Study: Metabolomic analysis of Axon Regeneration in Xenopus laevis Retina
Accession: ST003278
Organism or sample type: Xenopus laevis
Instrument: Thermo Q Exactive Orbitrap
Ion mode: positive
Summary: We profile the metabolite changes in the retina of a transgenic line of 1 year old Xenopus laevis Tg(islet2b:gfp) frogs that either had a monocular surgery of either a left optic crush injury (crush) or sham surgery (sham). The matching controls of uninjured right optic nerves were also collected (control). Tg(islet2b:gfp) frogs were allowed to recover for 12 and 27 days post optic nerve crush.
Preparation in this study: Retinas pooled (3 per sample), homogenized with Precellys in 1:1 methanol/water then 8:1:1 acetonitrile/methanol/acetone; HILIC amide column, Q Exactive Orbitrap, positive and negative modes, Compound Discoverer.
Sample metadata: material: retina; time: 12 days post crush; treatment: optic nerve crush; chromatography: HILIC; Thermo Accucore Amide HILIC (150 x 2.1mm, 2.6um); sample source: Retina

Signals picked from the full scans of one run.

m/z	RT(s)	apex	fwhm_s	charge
205.191	855	4.5e5	3	-
752.514	855	4.3e5	4	1
581.365	855	4.2e5	4	1
364.341	855	4.2e5	4	-
322.295	855	4.1e5	3	-
365.157	855	4.0e5	3	-
144.138	855	4.0e5	4	-
408.244	855	4.0e5	4	1
321.131	855	4.0e5	3	-
372.259	855	4.0e5	4	-
318.279	855	4.0e5	3	-
317.049	855	3.9e5	5	-
150.128	855	3.9e5	3	-
472.363	855	3.9e5	4	1
158.154	855	3.9e5	3	-
289.141	855	3.8e5	3	-
217.077	855	3.7e5	3	-
294.227	855	3.7e5	4	-
141.102	855	3.6e5	3	-
301.075	855	3.6e5	9	-
625.391	855	3.6e5	4	1
479.095	855	3.6e5	3	1
342.336	855	3.5e5	5	-
295.088	855	3.5e5	4	-
417.208	855	3.4e5	4	1
183.162	855	3.4e5	3	-
129.139	855	3.3e5	3	-
630.268	855	3.2e5	4	1
409.183	855	3.2e5	3	-
425.287	855	3.2e5	5	-
318.292	855	3.1e5	5	-
685.392	855	3.1e5	3	-
516.389	855	3.0e5	4	1
336.310	855	3.0e5	4	-
290.166	855	3.0e5	3	-
348.326	855	3.0e5	3	-
254.196	855	3.0e5	4	-
174.185	855	3.0e5	4	-
123.079	855	3.0e5	4	-
481.261	855	3.0e5	4	-
302.284	855	3.0e5	9	-
291.216	855	2.9e5	4	-
453.209	855	2.9e5	3	-
280.300	855	2.9e5	9	-
330.315	855	2.8e5	9	-
114.066	855	2.8e5	5	-
392.213	855	2.8e5	4	-
590.425	855	2.7e5	4	1
634.452	855	2.7e5	4	1
278.067	855	2.7e5	3	-
270.315	855	2.7e5	4	-
375.161	855	2.6e5	4	-
378.198	855	2.6e5	4	-
259.151	855	2.6e5	3	-
546.399	855	2.6e5	4	1
254.284	855	2.6e5	9	-
315.177	855	2.6e5	4	-
202.180	855	2.6e5	3	-
502.373	855	2.6e5	4	1
796.540	855	2.6e5	4	1
178.122	855	2.5e5	3	-
329.193	855	2.5e5	3	-
449.286	855	2.5e5	3	-
245.136	855	2.4e5	5	-
314.305	855	2.4e5	9	-
233.174	855	2.4e5	3	-
564.358	855	2.4e5	4	-
366.198	855	2.4e5	6	-
389.250	855	2.4e5	3	-
347.182	855	2.4e5	5	-
338.166	855	2.4e5	3	-
179.035	855	2.4e5	6	-
136.112	855	2.3e5	8	-
729.418	855	2.3e5	3	1
366.284	855	2.3e5	4	1
117.102	855	2.3e5	3	-
525.287	855	2.3e5	4	-
309.226	855	2.2e5	4	-
378.357	855	2.2e5	4	-
210.170	855	2.2e5	4	-
448.362	855	2.2e5	3	-
228.268	855	2.2e5	3	-
382.192	855	2.2e5	3	-
374.341	855	2.2e5	3	-
380.177	855	2.1e5	5	-
355.124	855	2.1e5	5	-
509.287	855	2.1e5	10	-
183.149	855	2.1e5	5	-
368.424	855	2.1e5	4	-
400.305	855	2.1e5	4	-
186.185	855	2.1e5	10	-
181.170	855	2.0e5	4	-
224.185	855	2.0e5	4	-
416.285	855	2.0e5	5	-
373.219	855	2.0e5	3	-
341.266	855	2.0e5	9	-
266.196	855	2.0e5	4	-
678.478	855	2.0e5	4	-
560.415	855	2.0e5	4	-
497.235	855	1.9e5	3	-
